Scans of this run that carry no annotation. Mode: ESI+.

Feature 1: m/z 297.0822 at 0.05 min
Product m/z	RA
91.058	21.7
114.962	3.3
225.047	9.4
265.024	3.5
266.999	25.9
268.005	10.4
269.001	3.1
281.051	26.9
282.055	8.8
283.030	100.0
284.030	28.9
285.033	13.7

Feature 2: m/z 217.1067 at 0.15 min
Product m/z	RA
83.051	19.8
87.045	7.4
89.061	8.0
101.061	15.9
111.044	65.6
129.056	24.0
130.033	9.6
155.070	100.0
156.075	7.1
173.083	92.6
174.086	7.6
199.099	9.7
202.079	8.8
217.105	98.4

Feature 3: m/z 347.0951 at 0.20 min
Product m/z	RA
157.979	4.4
214.832	4.7
227.025	16.7
229.005	47.7
230.002	7.3
247.016	17.4
271.027	45.1
272.032	15.4
287.058	100.0
288.065	32.4
289.061	4.9

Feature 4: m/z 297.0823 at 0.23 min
Product m/z	RA
91.058	22.9
225.043	10.7
266.999	25.2
268.004	8.5
281.056	28.5
282.057	7.8
283.002	6.3
283.030	100.0
284.031	30.1
285.033	8.5

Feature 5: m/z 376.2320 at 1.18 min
Product m/z	RA
102.092	82.4
123.118	7.9
136.028	4.5
138.035	4.5
186.078	7.1
204.089	7.1
239.887	4.9
244.121	8.9
258.137	25.0
276.149	23.8
376.233	100.0

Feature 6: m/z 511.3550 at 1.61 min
Product m/z	RA
84.082	19.5
102.092	10.2
123.118	5.6
128.089	9.2
146.099	7.1
147.032	4.6
166.162	6.5
194.847	5.0
231.994	6.1
248.999	4.6
328.195	14.3
370.803	5.8
511.356	100.0

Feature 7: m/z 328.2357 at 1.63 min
Product m/z	RA
86.098	14.4
89.060	75.9
98.985	6.4
123.118	8.6
126.055	29.3
133.086	56.2
145.051	8.5
172.097	97.5
177.114	21.4
189.126	15.9
229.155	66.2
246.133	47.7
283.175	100.0
284.183	16.1

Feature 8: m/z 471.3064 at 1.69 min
Product m/z	RA
81.071	3.6
84.082	3.9
102.093	100.0
103.096	4.7
114.057	7.7
123.119	11.7
128.109	3.5
170.120	15.4
184.173	3.8
302.202	9.7
471.306	75.4

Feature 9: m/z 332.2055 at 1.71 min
Product m/z	RA
81.071	31.8
84.082	42.2
123.117	53.9
140.145	37.6
140.849	7.2
149.060	100.0
152.090	6.4
184.172	36.6
200.130	14.9
218.816	7.0
273.261	7.7
276.326	7.2
308.904	11.3

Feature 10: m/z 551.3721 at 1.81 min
Product m/z	RA
102.092	19.0
115.875	1.7
128.107	13.1
146.119	2.5
184.172	2.1
207.052	1.7
250.181	9.6
251.184	2.7
266.720	1.9
338.210	2.0
368.204	45.9
369.215	10.0
538.648	2.0
551.366	100.0

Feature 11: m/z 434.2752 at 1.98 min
Product m/z	RA
81.071	8.0
84.082	3.4
102.092	100.0
103.096	3.3
123.118	15.3
146.118	19.8
149.023	34.8
167.035	4.0
233.105	3.7
434.274	65.1

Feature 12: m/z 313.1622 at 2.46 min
Product m/z	RA
102.092	10.1
105.035	6.6
123.042	7.8
123.118	5.3
129.056	4.3
133.065	100.0
138.067	4.8
149.060	39.4
181.083	27.1
182.089	4.1
183.063	16.5
195.102	6.2
255.120	6.9
313.162	56.8

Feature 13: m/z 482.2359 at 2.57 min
Product m/z	RA
84.082	4.1
102.092	74.2
103.096	4.5
128.107	39.1
155.034	4.1
159.067	4.6
181.048	7.0
184.172	9.7
199.061	3.6
299.043	3.6
299.073	83.8
300.077	12.6
350.198	3.1
482.236	100.0

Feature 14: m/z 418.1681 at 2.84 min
Product m/z	RA
90.978	7.1
91.926	5.6
123.118	8.7
149.025	8.4
183.029	8.3
215.056	26.1
216.126	7.5
239.055	7.6
271.080	9.2
283.084	26.3
315.111	24.5
339.147	49.5
371.168	100.0
372.174	20.6

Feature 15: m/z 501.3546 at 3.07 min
Product m/z	RA
102.092	34.7
123.118	3.2
144.102	75.4
145.105	6.6
200.164	100.0
201.168	14.3
501.353	20.0

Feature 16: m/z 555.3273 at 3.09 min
Product m/z	RA
84.082	9.1
102.093	11.0
115.040	3.4
123.118	15.7
140.107	100.0
141.112	9.3
159.067	12.2
216.123	93.4
217.130	11.2
242.141	4.6
298.207	11.4
341.207	23.0
342.219	3.9
555.327	47.1

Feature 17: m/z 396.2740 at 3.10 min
Product m/z	RA
123.118	2.6
153.093	3.2
256.154	36.5
257.161	6.1
296.155	3.8
296.185	84.9
297.194	20.7
396.274	100.0

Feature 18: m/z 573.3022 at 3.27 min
Product m/z	RA
102.093	3.3
123.117	21.6
145.050	14.2
202.107	100.0
203.111	12.4
573.300	30.8

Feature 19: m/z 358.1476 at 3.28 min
Product m/z	RA
123.082	3.9
155.032	10.6
211.057	17.7
255.084	43.3
256.088	7.4
311.113	4.7
311.146	100.0
312.150	21.5
313.130	5.4
358.147	28.0

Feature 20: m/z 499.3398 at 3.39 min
Product m/z	RA
81.071	4.7
84.082	5.1
102.092	100.0
103.096	5.6
123.119	15.2
128.109	4.8
184.172	4.0
202.110	4.9
499.338	55.4

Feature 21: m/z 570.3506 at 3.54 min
Product m/z	RA
81.071	9.8
84.082	5.6
102.093	10.4
115.040	7.3
123.119	45.8
140.109	30.2
159.067	26.0
202.108	48.8
216.123	100.0
217.129	9.4
269.887	6.3
356.230	56.2
357.238	10.1
570.349	65.8

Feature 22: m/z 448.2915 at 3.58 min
Product m/z	RA
83.087	5.9
97.066	18.8
99.045	26.0
101.061	5.5
102.093	6.5
113.061	9.8
123.082	11.4
123.118	20.3
133.066	10.9
181.842	5.4
202.110	7.8
340.754	5.3
418.821	5.4
448.296	100.0

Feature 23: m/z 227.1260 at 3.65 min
Product m/z	RA
81.071	5.7
84.961	6.5
90.978	21.5
93.071	5.8
95.087	13.0
109.103	13.5
121.103	5.7
123.082	4.2
123.118	5.6
135.119	4.9
163.004	10.2
177.021	5.4
181.953	4.2
227.130	100.0

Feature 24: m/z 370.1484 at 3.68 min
Product m/z	RA
91.059	4.9
123.043	15.6
123.118	5.6
124.087	24.0
151.074	4.5
155.032	76.8
191.104	89.5
192.110	6.5
238.105	100.0
239.112	17.9
255.124	5.1
323.146	28.5
324.154	7.6
370.148	39.8

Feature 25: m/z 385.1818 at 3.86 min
Product m/z	RA
102.093	46.1
121.063	40.2
123.042	100.0
123.119	24.3
137.057	59.5
177.091	11.3
179.105	36.0
181.086	22.4
183.065	20.8
197.081	28.0
202.110	21.9
255.120	81.3
311.152	11.0
385.183	83.5

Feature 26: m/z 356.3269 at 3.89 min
Product m/z	RA
114.092	6.9
197.201	5.8
198.185	5.2
293.259	38.4
294.263	9.9
311.269	100.0
312.272	25.1

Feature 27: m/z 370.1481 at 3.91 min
Product m/z	RA
81.071	13.7
89.061	3.5
123.043	5.9
123.082	4.7
123.119	28.8
124.087	24.2
181.085	5.2
183.029	13.3
201.037	100.0
202.042	4.1
323.147	67.1
324.156	14.4
331.109	3.4
370.148	54.1

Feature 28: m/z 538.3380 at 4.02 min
Product m/z	RA
81.071	6.3
84.082	3.5
102.093	3.4
123.117	26.6
124.122	3.2
195.138	9.4
298.201	10.8
338.194	4.7
338.232	100.0
339.236	23.6
364.248	5.2
538.337	49.5

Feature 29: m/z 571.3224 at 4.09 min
Product m/z	RA
81.071	3.4
84.082	6.2
123.119	20.3
145.050	13.9
162.078	3.5
202.107	100.0
203.113	12.0
571.321	30.6

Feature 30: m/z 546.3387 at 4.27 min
Product m/z	RA
102.093	44.0
123.118	6.7
124.112	100.0
138.129	6.1
140.145	6.1
152.146	21.6
168.141	21.2
277.146	17.4
302.196	28.1
409.306	57.0
410.318	19.9
457.337	16.7
469.327	27.9
546.340	34.5

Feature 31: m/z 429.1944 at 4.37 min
Product m/z	RA
81.035	3.4
83.050	3.1
99.045	3.4
105.072	6.4
111.045	3.4
119.086	89.8
120.090	6.3
123.118	6.3
129.056	6.5
133.065	100.0
134.070	13.8
135.081	11.3
147.067	7.6

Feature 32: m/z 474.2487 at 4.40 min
Product m/z	RA
111.045	6.4
119.086	100.0
120.091	8.9
123.118	8.4
129.056	13.2
133.065	22.9
135.080	13.1
147.065	22.3
149.062	7.7
186.115	7.0
295.123	5.7
429.199	5.8
439.326	8.3

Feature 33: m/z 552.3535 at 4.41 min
Product m/z	RA
81.071	7.5
115.040	3.0
123.117	26.1
195.141	9.9
298.207	9.2
338.196	4.4
338.232	100.0
339.236	26.4
364.255	6.4
552.353	41.6

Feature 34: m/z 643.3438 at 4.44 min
Product m/z	RA
81.071	12.1
84.082	9.6
99.045	7.8
102.093	9.1
115.041	11.0
123.117	47.7
159.065	25.7
216.123	100.0
217.126	12.5
260.117	24.9
382.230	10.5
429.223	32.7
430.233	7.5
643.342	43.7

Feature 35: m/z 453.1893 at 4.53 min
Product m/z	RA
81.071	3.0
100.113	2.2
123.118	15.1
142.943	2.9
162.155	2.4
186.088	2.5
207.072	3.0
215.872	2.8
293.276	2.5
413.272	4.4
453.188	100.0

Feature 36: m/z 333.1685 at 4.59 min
Product m/z	RA
83.087	2.3
85.066	2.6
144.023	2.4
149.062	14.7
150.065	4.9
177.128	2.7
333.167	100.0

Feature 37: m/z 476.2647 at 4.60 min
Product m/z	RA
81.034	3.9
111.045	3.4
129.056	3.0
133.065	100.0
134.070	11.2
151.075	4.8
279.122	7.7
297.133	34.5
298.136	6.3

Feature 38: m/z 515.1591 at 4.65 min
Product m/z	RA
143.002	18.3
161.012	16.9
185.012	16.2
225.043	100.0
243.054	51.6
251.060	13.0
265.079	18.7
267.054	22.7
293.075	22.9
341.105	11.0
395.116	23.6
469.152	24.6
487.163	28.4
515.159	32.0

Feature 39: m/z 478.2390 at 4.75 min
Product m/z	RA
83.051	56.9
107.086	43.0
123.082	4.6
125.096	100.0
126.100	6.3
133.065	40.3
134.070	24.1
141.093	52.1
172.099	8.0
190.927	4.7
246.950	4.9
310.094	8.9
402.676	4.7
412.742	4.8

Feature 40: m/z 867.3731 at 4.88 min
Product m/z	RA
437.193	26.0
438.197	7.2
453.167	100.0
454.170	28.8
455.168	6.7

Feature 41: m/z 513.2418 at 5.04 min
Product m/z	RA
101.071	28.1
123.118	9.8
197.045	13.1
241.068	44.9
297.131	100.0
298.134	19.6
344.131	21.4
363.178	17.7
410.186	10.0
419.240	66.6
420.245	26.5
466.241	86.4
467.246	24.4
513.242	96.4

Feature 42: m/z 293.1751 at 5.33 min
Product m/z	RA
90.977	4.6
95.086	4.9
109.102	4.2
111.044	4.8
153.055	5.7
181.050	17.6
191.107	9.4
209.117	20.0
219.101	6.5
221.117	5.1
237.112	56.2
238.115	9.6
251.128	5.1
293.180	100.0

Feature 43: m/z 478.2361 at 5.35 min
Product m/z	RA
119.086	100.0
120.089	9.0
135.081	5.1
343.221	4.0
433.177	5.9

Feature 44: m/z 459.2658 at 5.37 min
Product m/z	RA
107.087	4.3
119.086	79.0
120.089	6.4
135.080	20.6
291.078	55.9
292.086	8.0
347.140	49.6
348.144	13.5
403.154	5.0
403.203	100.0
404.207	30.1
415.219	4.2
443.262	6.3
459.266	13.6

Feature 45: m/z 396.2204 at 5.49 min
Product m/z	RA
89.061	8.3
109.103	6.2
119.086	8.1
121.066	6.7
309.151	10.5
327.163	8.5
333.158	6.4
335.167	33.2
336.177	9.1
337.182	100.0
338.185	26.6
353.184	6.6
355.193	82.9
356.196	20.5

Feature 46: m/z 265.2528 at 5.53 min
Product m/z	RA
81.070	61.0
83.086	55.5
93.070	24.3
95.086	90.1
97.102	52.8
98.985	60.5
107.086	23.6
109.101	64.2
121.101	44.6
123.119	35.3
135.117	37.2
225.127	33.5
247.242	55.7
265.257	100.0

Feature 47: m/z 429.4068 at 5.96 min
Product m/z	RA
81.071	10.1
83.087	10.5
87.045	4.7
95.087	15.3
97.103	17.7
109.102	4.0
121.103	5.7
123.118	5.7
133.066	9.3
160.951	19.9
303.307	4.9
321.316	17.4
338.341	100.0
339.344	23.9

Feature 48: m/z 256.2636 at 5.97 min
Product m/z	RA
81.071	56.1
83.087	100.0
84.082	70.7
89.061	91.6
95.086	88.8
97.102	65.3
110.073	47.7
111.118	45.3
123.118	54.2
133.087	94.0
175.100	68.8
215.107	60.4
239.151	87.8
240.099	78.6

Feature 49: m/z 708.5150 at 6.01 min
Product m/z	RA
117.092	9.9
383.141	25.8
439.202	55.2
440.215	16.2
495.266	100.0
496.268	37.2
551.328	51.2
552.332	26.2
553.342	5.5
607.391	55.8
608.394	32.3
609.404	5.3
663.452	48.7
664.458	28.7

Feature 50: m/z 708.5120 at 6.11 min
Product m/z	RA
327.077	8.6
383.141	25.8
384.144	6.7
439.203	52.5
440.207	16.3
495.266	100.0
496.269	38.3
497.273	4.4
551.328	47.8
552.332	22.4
607.391	45.9
608.394	25.0
663.453	40.9
664.456	26.3

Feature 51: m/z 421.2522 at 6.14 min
Product m/z	RA
89.061	10.5
171.140	20.1
174.992	5.2
189.008	10.0
335.173	19.6
337.182	23.0
339.205	12.7
355.192	17.4
357.209	100.0
358.212	24.8
359.210	17.4
375.226	47.7
376.230	11.2
377.229	11.3

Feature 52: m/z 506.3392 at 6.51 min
Product m/z	RA
251.046	48.5
252.054	7.1
307.109	68.0
308.112	11.8
363.130	5.6
363.171	100.0
364.175	24.8
419.234	50.5
420.238	13.5
475.297	23.8
476.299	8.6

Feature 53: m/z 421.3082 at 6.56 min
Product m/z	RA
85.102	0.8
89.061	0.8
95.086	0.6
133.087	0.6
171.141	2.2
309.190	4.9
357.214	0.7
365.204	0.9
365.247	18.2
366.252	5.5
421.310	100.0

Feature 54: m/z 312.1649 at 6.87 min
Product m/z	RA
83.087	4.3
89.060	67.5
91.056	100.0
95.087	7.7
133.086	54.3
143.043	4.3
149.023	32.1
157.865	4.9
177.115	9.7
239.149	89.0
240.156	18.1
267.147	9.2
271.170	9.7
312.168	4.6

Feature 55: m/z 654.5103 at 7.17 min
Product m/z	RA
177.130	8.0
219.104	8.0
233.190	45.1
237.115	6.1
295.174	20.2
349.220	13.1
433.280	6.9
434.284	7.4
563.414	15.0
564.422	6.6
581.429	9.6
619.471	100.0
620.476	50.1
637.490	17.8

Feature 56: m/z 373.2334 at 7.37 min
Product m/z	RA
90.977	63.9
106.923	5.7
250.297	5.2
324.360	6.0
327.227	100.0
328.236	21.2

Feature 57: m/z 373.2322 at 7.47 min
Product m/z	RA
90.977	61.8
243.112	4.2
287.904	4.3
327.194	13.1
327.227	100.0
328.235	17.0

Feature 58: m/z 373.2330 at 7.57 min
Product m/z	RA
90.977	62.8
133.088	9.2
141.966	5.2
185.082	6.0
327.227	100.0
328.235	25.5

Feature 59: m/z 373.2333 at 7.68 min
Product m/z	RA
90.977	62.1
129.078	3.6
196.779	3.8
241.029	4.3
295.773	5.4
327.227	100.0
328.229	30.0
373.238	20.6

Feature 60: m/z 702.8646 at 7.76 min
Product m/z	RA
90.977	37.8
158.964	48.2
226.951	100.0
227.955	4.0
294.939	6.4
362.926	19.4
430.914	6.5

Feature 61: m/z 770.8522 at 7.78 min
Product m/z	RA
90.977	35.7
158.964	42.7
216.922	3.4
226.951	100.0
227.959	3.7
294.939	6.4
362.926	24.1
430.913	9.8

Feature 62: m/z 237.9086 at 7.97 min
Product m/z	RA
84.960	91.9
87.045	20.9
89.060	91.3
105.035	29.0
133.086	42.0
155.976	18.9
163.077	22.1
192.914	34.0
201.925	11.9
210.922	54.1
213.926	50.6
216.953	16.9
234.964	28.4
237.909	100.0

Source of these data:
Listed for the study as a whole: Homo sapiens, environmental samples
MS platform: Orbitrap (Q-Exactive)
Study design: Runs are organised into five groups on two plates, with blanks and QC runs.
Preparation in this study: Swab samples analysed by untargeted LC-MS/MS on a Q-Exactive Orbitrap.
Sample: material: swab
